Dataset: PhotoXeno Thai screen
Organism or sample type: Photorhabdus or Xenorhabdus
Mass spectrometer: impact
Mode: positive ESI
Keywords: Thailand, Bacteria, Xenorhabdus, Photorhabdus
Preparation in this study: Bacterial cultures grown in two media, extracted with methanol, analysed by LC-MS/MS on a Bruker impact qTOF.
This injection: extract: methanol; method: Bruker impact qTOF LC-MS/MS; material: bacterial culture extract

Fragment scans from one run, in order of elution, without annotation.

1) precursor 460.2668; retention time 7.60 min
#M/Z intensity
102.067 27
124.082 18
133.085 44
144.075 7
146.092 17
147.079 7
155.070 6
155.098 8
168.109 7
177.112 6
182.081 11
215.107 12
232.132 6
301.981 30
347.969 10
348.711 12
348.980 7
349.214 12
350.242 6
350.736 7
400.226 6
443.277 30
443.778 24
448.094 6
456.829 5
457.105 7
457.197 5
460.272 100

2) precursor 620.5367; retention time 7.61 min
#M/Z intensity
102.066 46
111.072 5
117.090 11
124.080 49
131.070 8
133.085 100
134.088 6
144.076 14
146.093 45
155.099 30
166.090 13
168.107 21
175.096 7
177.112 61
178.115 6
188.104 11
190.120 10
199.125 18
210.116 13
212.134 6
221.138 32
232.130 7
243.151 14
254.142 7
265.164 15
276.156 7
287.171 6
337.068 5

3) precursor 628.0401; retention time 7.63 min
#M/Z intensity
102.066 49
111.072 4
113.058 4
117.090 9
124.079 55
131.070 5
133.085 100
134.089 6
144.076 14
146.093 44
155.098 34
166.089 17
168.107 22
173.098 4
177.112 67
178.116 6
188.103 11
190.119 10
199.125 24
210.116 13
212.132 7
221.138 29
232.129 12
243.152 13
254.142 7
265.165 11
309.190 8
353.217 5

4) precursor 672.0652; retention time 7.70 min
#M/Z intensity
102.066 41
117.090 14
124.080 50
131.068 6
133.086 100
134.089 7
144.076 13
146.094 40
155.099 28
166.091 19
168.107 19
175.096 7
177.112 65
188.104 16
190.120 16
199.125 14
210.116 10
221.139 26
232.129 9
234.146 5
243.152 14
254.143 5
265.166 13
309.187 8
337.067 6
338.070 6
353.210 6
354.207 6

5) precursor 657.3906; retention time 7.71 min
#M/Z intensity
102.066 57
111.071 4
115.075 4
117.090 10
124.080 53
131.069 6
133.085 100
134.088 7
144.077 29
146.093 27
155.098 10
159.101 5
166.089 21
168.107 11
177.113 45
179.098 5
188.102 23
190.119 7
193.112 4
199.125 5
210.117 10
221.138 8
232.130 6
276.156 4
337.067 8
338.073 7
339.076 4
655.273 9

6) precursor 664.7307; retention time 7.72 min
#M/Z intensity
102.066 67
111.072 6
117.091 12
124.080 41
131.070 8
133.086 100
134.089 8
144.076 37
146.093 29
155.098 16
159.101 4
166.090 25
168.107 11
177.113 43
178.116 4
188.103 16
190.120 5
210.116 12
221.138 11
232.130 9
235.793 7
254.144 5
276.157 5
337.068 13
351.084 41
352.087 6
353.207 7
661.622 5

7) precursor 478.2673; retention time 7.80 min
#M/Z intensity
102.066 79
111.043 13
112.085 22
117.088 10
124.079 57
131.070 11
131.117 10
133.085 100
146.093 12
155.086 13
157.063 15
159.093 13
161.045 18
165.096 10
168.108 9
177.112 29
195.149 15
210.112 10
242.147 13
270.168 10
287.159 11
307.136 10
338.722 12
368.237 16
411.269 10
461.279 23
474.236 12
478.271 36

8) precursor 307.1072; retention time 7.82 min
#M/Z intensity
105.069 8
112.021 18
116.016 100
117.019 4
117.057 3
118.011 5
118.064 5
119.085 9
128.061 5
129.069 6
130.065 12
131.072 13
144.011 18
144.080 5
146.096 9
156.081 4
161.042 6
162.022 22
170.097 5
171.104 6
174.037 3
175.046 3
176.053 6
204.084 16
205.087 3
215.048 3
239.049 3
307.111 9

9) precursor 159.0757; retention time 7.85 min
#M/Z intensity
100.941 3
102.046 8
102.944 3
103.054 9
106.995 4
107.046 4
114.127 2
115.053 100
115.961 3
116.004 3
116.062 33
116.974 5
117.068 43
118.073 6
128.061 54
129.068 18
130.071 5
131.086 15
134.985 2
139.133 4
141.068 24
142.074 3
143.068 3
143.086 3
144.056 36
144.082 4
145.061 4
155.061 12

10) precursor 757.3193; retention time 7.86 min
#M/Z intensity
102.067 37
113.059 4
115.075 4
117.090 17
124.080 51
131.069 11
133.085 100
134.087 6
144.077 22
146.093 23
155.098 7
157.085 4
166.091 22
168.108 12
177.112 31
188.104 14
190.121 6
192.101 4
199.126 11
202.119 4
209.127 3
210.116 8
221.139 9
232.128 7
245.135 5
253.155 3
254.142 3
757.322 55

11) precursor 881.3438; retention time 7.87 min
#M/Z intensity
102.066 33
113.059 14
117.089 13
124.079 58
131.069 6
132.072 6
133.085 100
134.087 7
144.077 6
146.093 36
155.098 16
166.093 11
168.106 18
177.112 23
188.103 9
190.117 6
199.126 11
210.117 11
219.075 6
221.139 11
232.132 12
243.151 6
276.156 7
281.114 8
369.282 8
443.230 7
797.851 7
881.346 58

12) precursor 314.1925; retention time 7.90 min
#M/Z intensity
95.083 21
101.059 16
113.094 11
129.101 23
135.025 11
135.091 27
136.975 23
146.058 9
162.975 12
180.983 21
198.067 10
226.063 15
239.035 11
244.101 9
253.051 11
254.058 61
255.063 12
268.262 18
269.078 12
271.062 25
272.065 11
280.263 26
282.052 100
283.055 37
298.271 26
300.067 17
301.065 10
302.041 10

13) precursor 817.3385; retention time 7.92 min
#M/Z intensity
102.066 5
111.043 2
117.090 2
124.080 4
131.070 1
133.086 10
144.076 2
146.093 3
155.070 2
155.098 1
166.090 1
173.081 3
175.096 1
177.113 4
188.104 1
217.107 2
221.139 1
227.129 2
232.130 1
259.075 2
433.207 1
443.228 3
461.236 1
475.174 1
589.286 1
601.245 1
689.296 1
817.342 100

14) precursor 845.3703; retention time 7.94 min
#M/Z intensity
102.066 7
117.090 5
124.080 8
133.086 13
134.090 2
135.090 4
144.076 2
146.093 5
155.099 2
166.090 3
168.107 3
177.112 6
188.104 2
221.139 4
227.176 4
248.177 3
276.170 6
326.243 3
375.238 2
389.254 4
460.327 2
483.221 2
488.324 3
573.413 2
601.408 10
602.411 3
611.270 2
845.372 100

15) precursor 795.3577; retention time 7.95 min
#M/Z intensity
102.066 37
111.042 15
117.089 23
124.079 43
133.085 100
135.091 36
144.076 33
146.094 35
155.070 50
155.097 14
166.090 41
173.081 39
177.112 40
188.104 14
213.160 18
217.108 49
221.139 14
227.175 22
248.176 35
276.171 30
326.244 26
389.181 19
389.255 25
433.206 46
573.408 18
601.405 30
623.390 37
624.391 13

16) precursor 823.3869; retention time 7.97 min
#M/Z intensity
102.067 43
117.090 27
124.079 32
129.053 13
133.085 100
135.092 21
144.076 30
146.092 23
155.069 19
155.100 13
166.091 17
168.108 12
173.081 50
177.112 38
188.103 25
217.107 34
221.138 20
227.128 45
227.177 14
248.176 23
276.171 33
326.244 16
389.256 26
443.230 34
443.301 12
461.239 12
601.406 44
623.387 16

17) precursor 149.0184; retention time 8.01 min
#M/Z intensity
95.047 13
97.073 4
99.010 8
99.961 3
102.046 7
103.053 100
103.078 6
104.057 8
105.044 16
107.048 3
107.072 5
108.020 3
109.101 4
116.059 5
117.069 5
121.030 83
122.031 7
122.045 5
124.921 3
128.018 4
131.050 17
131.066 4
131.961 3
132.052 5
134.920 6
135.027 5
137.017 4
147.083 5

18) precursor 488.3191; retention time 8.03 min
#M/Z intensity
102.067 76
120.080 10
124.081 44
128.059 12
133.085 100
134.089 12
135.091 23
144.076 11
146.092 24
155.097 14
157.065 10
168.107 11
171.114 12
177.053 12
177.112 37
185.128 13
185.166 14
190.119 10
211.143 10
213.162 11
221.139 15
245.078 34
269.172 18
278.137 12
301.075 12
317.039 23
372.155 11
409.127 9

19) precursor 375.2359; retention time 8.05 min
#M/Z intensity
96.045 21
106.065 34
117.068 35
120.992 23
128.062 20
129.071 46
131.046 46
131.084 33
134.032 36
134.954 21
135.090 28
149.023 38
149.965 25
155.049 35
157.065 71
161.042 38
173.063 46
174.062 29
189.036 24
201.055 38
201.103 21
229.138 31
276.066 100
277.077 25
315.037 21
337.175 22
343.681 22
356.743 20

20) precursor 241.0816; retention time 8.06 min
#M/Z intensity
98.049 56
102.993 54
103.054 69
105.069 81
114.004 46
115.053 48
117.067 56
120.078 100
120.996 39
121.087 40
123.006 44
130.078 43
140.988 37
149.024 41
152.061 90
153.068 58
154.072 57
161.996 39
165.071 48
167.086 57
178.076 52
189.070 56
194.093 44
195.081 44
198.068 40
202.992 41
225.079 53
239.101 65

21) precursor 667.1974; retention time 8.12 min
#M/Z intensity
99.080 4
102.066 77
113.058 6
115.074 7
117.091 11
122.063 4
124.080 69
131.070 6
133.085 100
134.089 4
144.076 11
146.093 42
149.084 4
155.098 21
159.102 4
166.090 15
168.107 9
175.097 3
177.112 40
188.103 7
190.120 4
199.125 5
212.134 4
221.139 10
232.131 4
254.142 3
259.152 3
367.080 3

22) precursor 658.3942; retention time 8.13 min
#M/Z intensity
102.066 74
113.059 4
115.074 4
117.089 20
124.079 73
131.070 8
133.085 100
134.089 4
144.077 10
146.094 27
147.096 5
155.099 15
166.090 12
168.106 12
175.099 4
177.112 41
193.114 5
199.125 4
210.118 5
221.138 9
232.129 3
233.071 5
241.123 5
315.159 28
316.164 5
363.170 6
637.031 4
656.376 4

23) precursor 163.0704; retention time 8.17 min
#M/Z intensity
96.993 65
102.072 40
103.053 41
104.994 28
105.069 67
107.048 67
108.070 30
108.995 39
115.056 79
116.061 39
117.054 30
118.071 29
119.057 24
120.055 55
120.079 24
120.099 24
121.086 27
121.098 24
126.967 29
128.059 40
128.936 48
134.036 38
135.080 71
144.078 41
151.053 100
152.063 85
155.061 29
160.074 26

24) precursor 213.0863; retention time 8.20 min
#M/Z intensity
98.060 47
103.052 16
105.042 20
107.049 78
109.027 14
114.091 16
115.054 25
127.056 15
128.061 38
134.035 31
135.044 27
138.127 30
141.069 50
151.053 22
152.063 36
153.065 16
154.074 34
165.070 100
166.076 16
167.086 36
176.063 22
177.069 25
178.075 15
183.079 31
194.071 14
197.061 37
211.076 87
211.144 14

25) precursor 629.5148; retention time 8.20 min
#M/Z intensity
99.079 4
102.067 56
111.072 4
113.059 4
117.091 16
124.080 71
131.071 5
133.085 100
134.088 6
144.076 11
146.093 45
155.099 30
166.090 10
168.107 23
175.097 7
177.112 67
178.115 6
188.103 8
190.120 10
199.125 22
210.116 5
212.133 8
221.139 30
243.151 14
265.165 14
287.178 4
309.191 6
353.216 5

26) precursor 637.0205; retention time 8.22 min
#M/Z intensity
99.080 5
102.066 56
117.090 23
124.080 64
131.069 7
133.086 100
134.089 6
144.077 16
146.093 54
155.099 34
166.090 17
168.107 22
175.097 7
177.112 66
178.116 4
188.103 13
190.120 13
199.126 20
210.116 8
212.134 7
221.138 38
222.141 5
232.130 9
243.151 12
254.141 9
265.165 14
309.191 5
353.062 4

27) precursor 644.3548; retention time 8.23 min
#M/Z intensity
99.079 5
102.066 48
115.075 5
117.090 26
124.080 66
131.070 10
133.085 100
134.089 5
144.076 15
146.093 40
155.099 27
166.090 21
168.107 30
175.096 5
177.112 74
178.113 5
188.103 16
190.120 13
199.125 19
210.116 12
212.133 8
221.139 36
232.128 8
243.152 14
254.143 9
265.165 17
309.191 6
353.218 6

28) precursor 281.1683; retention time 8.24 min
#M/Z intensity
95.085 9
105.034 4
109.100 4
117.069 4
121.102 4
127.055 5
129.068 4
131.049 5
147.117 4
155.060 5
155.085 8
178.080 6
179.085 4
190.077 4
191.086 39
192.093 73
193.097 18
194.100 4
202.078 16
203.085 21
204.092 17
205.100 22
219.082 7
220.088 100
221.092 19
231.080 6
235.110 5
244.036 4

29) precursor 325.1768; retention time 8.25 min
#M/Z intensity
103.052 8
107.049 5
107.085 4
115.053 9
117.069 75
120.080 100
121.025 4
121.083 12
123.120 4
131.046 4
131.085 11
149.059 5
152.945 7
155.085 6
157.065 5
160.127 4
166.087 29
167.091 4
168.091 6
168.919 5
175.993 4
198.224 7
245.079 4
261.183 9
278.154 5
287.059 4
310.160 5
325.181 98

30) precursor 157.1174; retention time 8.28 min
#M/Z intensity
95.048 7
99.054 4
102.045 10
103.054 9
105.000 4
105.044 5
105.068 4
113.069 5
115.053 67
115.978 5
116.058 13
116.976 7
126.044 7
127.053 34
128.061 100
129.045 8
129.069 16
130.050 4
130.069 4
139.050 4
140.059 4
141.070 6
143.059 5
152.061 24
153.069 73
154.077 34
155.060 60
155.085 40

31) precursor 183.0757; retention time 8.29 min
#M/Z intensity
95.048 7
97.063 10
97.968 7
100.930 6
105.043 7
115.053 87
116.059 15
126.968 6
127.054 23
128.062 71
129.069 57
130.071 7
139.055 5
141.069 20
142.072 5
145.063 6
152.062 45
153.069 94
154.076 46
155.060 38
155.085 99
156.089 6
163.057 5
164.061 13
165.070 100
166.073 24
168.056 9
181.066 9

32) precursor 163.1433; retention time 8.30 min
#M/Z intensity
95.083 24
97.064 100
98.014 27
98.102 19
98.967 19
103.053 17
105.045 22
106.063 19
107.084 48
109.102 19
110.012 17
111.080 28
115.053 88
116.062 27
120.081 38
120.991 18
121.078 20
123.003 24
123.124 24
128.060 19
129.063 34
133.958 21
142.074 27
146.096 23
152.061 91
154.077 23
155.059 31
155.084 58

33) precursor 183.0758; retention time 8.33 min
#M/Z intensity
95.047 3
103.053 3
105.044 4
115.053 94
116.057 14
126.046 4
127.054 24
128.061 72
129.069 46
139.053 11
140.061 3
141.070 13
145.064 3
151.054 4
152.062 38
153.069 100
154.076 40
155.060 41
155.085 75
156.063 3
156.090 9
157.064 3
163.054 5
164.062 13
165.070 97
166.073 17
168.057 5
181.065 20

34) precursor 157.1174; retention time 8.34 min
#M/Z intensity
95.048 4
101.036 2
102.045 9
103.052 3
105.044 5
115.053 74
116.058 11
117.068 3
126.046 11
127.053 45
128.061 100
129.047 3
129.068 42
130.073 5
139.052 3
141.071 2
145.064 8
151.053 7
152.061 46
153.069 82
154.076 25
155.060 48
155.085 37

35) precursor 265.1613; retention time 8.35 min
#M/Z intensity
101.021 25
106.998 21
109.065 29
115.053 90
116.057 35
117.070 39
118.073 19
120.090 18
122.013 33
123.007 18
128.062 18
129.068 34
153.070 27
155.085 68
156.047 19
156.088 35
157.055 18
165.071 100
166.076 95
167.082 87
185.040 21
191.088 49
192.094 38
197.023 19
198.046 68
199.039 77
200.064 19
259.063 20

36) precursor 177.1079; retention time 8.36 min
#M/Z intensity
101.002 16
105.068 7
115.052 81
115.067 10
116.060 26
117.070 12
118.073 9
121.074 11
126.049 8
127.054 26
128.062 100
129.070 67
135.090 8
141.066 10
145.066 8
145.103 14
149.029 8
151.053 23
152.062 52
152.831 13
153.069 78
154.077 34
155.060 22
155.085 69
157.066 12
163.053 8
165.071 49
168.057 8

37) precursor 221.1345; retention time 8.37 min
#M/Z intensity
103.056 8
105.069 7
115.053 16
116.056 9
117.069 16
120.043 8
121.029 32
123.018 8
125.052 11
127.054 7
128.062 12
137.071 9
141.069 42
146.060 36
149.023 100
150.027 23
153.068 15
154.074 10
155.061 14
155.086 48
158.058 11
161.094 20
165.070 31
178.117 8
181.045 9
189.070 15
191.087 80
192.093 14

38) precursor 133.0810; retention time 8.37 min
#M/Z intensity
95.047 3
102.045 26
103.053 16
104.056 6
105.069 16
106.046 4
109.069 3
115.054 30
116.065 2
126.051 4
127.053 17
127.073 5
128.061 100
128.084 3
128.962 2
129.065 23
130.072 4
131.047 3

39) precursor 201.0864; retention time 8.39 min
#M/Z intensity
103.053 2
105.044 5
115.053 92
116.059 14
117.069 42
118.073 4
127.053 15
128.061 79
129.069 51
130.073 5
133.064 5
141.069 18
142.075 3
143.085 27
144.088 3
145.064 3
152.062 14
153.069 53
154.077 28
155.060 26
155.085 100
156.064 3
156.089 15
165.070 28
166.074 4
181.066 3
183.081 13
184.084 2

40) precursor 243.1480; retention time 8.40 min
#M/Z intensity
98.058 44
103.052 26
105.069 32
107.048 27
115.053 42
120.081 44
128.062 38
129.070 36
135.042 29
141.069 25
143.083 26
152.060 43
153.070 40
154.074 26
155.086 28
163.077 26
165.071 54
166.076 27
167.085 45
181.101 99
183.081 28
195.078 28
195.117 29
211.076 65
212.083 100
213.089 35
240.101 31
241.122 37

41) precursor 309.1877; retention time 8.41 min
#M/Z intensity
97.009 12
97.967 13
105.032 14
114.054 16
116.017 52
116.974 14
121.021 14
123.116 28
127.052 14
128.063 45
129.069 39
135.090 25
136.973 79
141.069 13
143.084 39
144.010 16
149.019 39
149.122 16
154.988 24
155.084 100
157.120 14
168.874 15
170.998 18
183.083 21
206.098 14
219.815 17
227.067 23
245.075 18

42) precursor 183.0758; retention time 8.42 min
#M/Z intensity
97.967 3
101.003 2
105.042 3
115.053 86
116.058 5
126.046 5
127.054 23
128.061 58
129.069 47
130.073 8
139.053 4
140.063 3
141.069 13
142.076 4
145.062 4
152.061 28
153.070 79
154.076 34
155.060 24
155.085 100
156.066 4
156.089 10
164.062 8
165.070 92
166.075 10
168.057 4
181.066 12

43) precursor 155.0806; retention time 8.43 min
#M/Z intensity
95.036 3
95.048 4
95.084 3
100.016 4
102.045 5
104.053 3
105.047 7
106.992 6
107.047 3
115.053 95
116.058 12
116.926 3
117.070 4
126.045 15
127.055 41
128.061 86
128.098 3
129.043 6
129.068 63
130.073 9
139.054 6
141.072 6
142.077 11
144.044 4
145.064 8
151.055 7
152.062 37
153.069 100

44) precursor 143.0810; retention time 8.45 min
#M/Z intensity
95.940 7
100.024 10
100.931 11
101.038 5
102.050 16
105.970 7
109.944 7
114.934 4
115.053 69
116.056 23
116.082 13
116.970 11
117.961 7
121.039 13
126.046 8
126.958 7
127.052 12
128.010 5
128.061 100
129.066 8
130.966 12
131.045 16
131.964 9
139.085 9
141.069 8
141.111 4

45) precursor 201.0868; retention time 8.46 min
#M/Z intensity
98.060 4
105.043 3
105.069 4
115.053 72
116.059 8
117.069 31
118.073 4
124.112 3
127.054 15
128.062 75
128.951 3
129.069 51
130.073 4
133.064 5
141.069 15
143.085 25
144.088 7
152.061 14
153.069 47
154.076 18
155.060 26
155.085 100
156.061 3
156.088 11
165.069 20
166.072 3
181.066 3
183.081 14

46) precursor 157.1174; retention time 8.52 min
#M/Z intensity
97.990 14
100.031 11
105.067 17
106.989 11
111.054 10
113.066 19
113.960 11
115.053 27
116.975 19
116.989 17
117.908 14
119.000 12
126.045 23
127.053 42
128.062 100
129.054 13
129.070 29
131.046 19
136.035 14
138.999 11
139.085 16
142.076 16
144.043 13
152.096 22
153.067 17
154.073 20
155.061 71
155.091 11

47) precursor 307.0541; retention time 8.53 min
#M/Z intensity
106.064 20
107.068 2
118.065 33
119.068 3
120.078 2
129.067 4
133.062 3
135.091 100
136.094 14
136.974 11
154.160 4
163.090 3
199.180 19
203.153 11
209.117 5
227.174 4
248.176 16

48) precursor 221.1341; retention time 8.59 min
#M/Z intensity
101.996 10
103.006 12
104.062 10
115.054 11
118.062 12
118.925 9
121.028 41
123.979 14
130.960 9
132.937 10
134.956 50
136.075 9
137.003 15
146.059 44
146.999 11
149.023 100
150.028 21
153.066 12
154.065 16
160.075 11
161.889 12
163.037 14
179.036 11
181.989 9
190.080 11
191.086 40
192.093 34
219.124 10

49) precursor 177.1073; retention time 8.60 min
#M/Z intensity
95.084 27
96.005 12
96.995 12
97.967 11
101.003 27
108.079 14
109.969 12
113.963 18
115.053 31
117.069 70
120.078 11
121.040 13
126.942 12
128.061 100
129.066 17
131.069 11
131.087 13
132.981 10
134.080 10
135.088 15
138.021 13
141.989 13
149.021 13
151.911 10
153.066 14
156.981 15
157.064 15
158.067 13

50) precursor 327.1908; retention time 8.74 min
#M/Z intensity
102.054 11
103.051 7
111.113 9
114.977 7
121.100 8
123.049 7
123.118 10
129.068 21
131.048 15
138.973 10
155.044 8
163.088 9
170.969 8
171.043 8
173.045 10
175.035 13
178.037 7
180.008 8
189.064 10
203.043 9
203.096 9
210.183 8
211.074 10
212.088 7
215.083 12
269.902 8
299.088 8
327.196 100

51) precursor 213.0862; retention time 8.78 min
#M/Z intensity
103.053 24
104.061 7
105.034 6
107.048 100
108.052 9
109.027 7
115.054 9
117.069 4
121.028 9
128.061 15
129.068 6
135.043 45
136.048 3
141.069 9
142.077 3
143.086 3
151.053 8
152.061 53
153.065 10
165.070 65
166.077 22
167.085 22
168.088 3
176.062 17
177.069 15
178.076 4
194.073 7
195.080 8
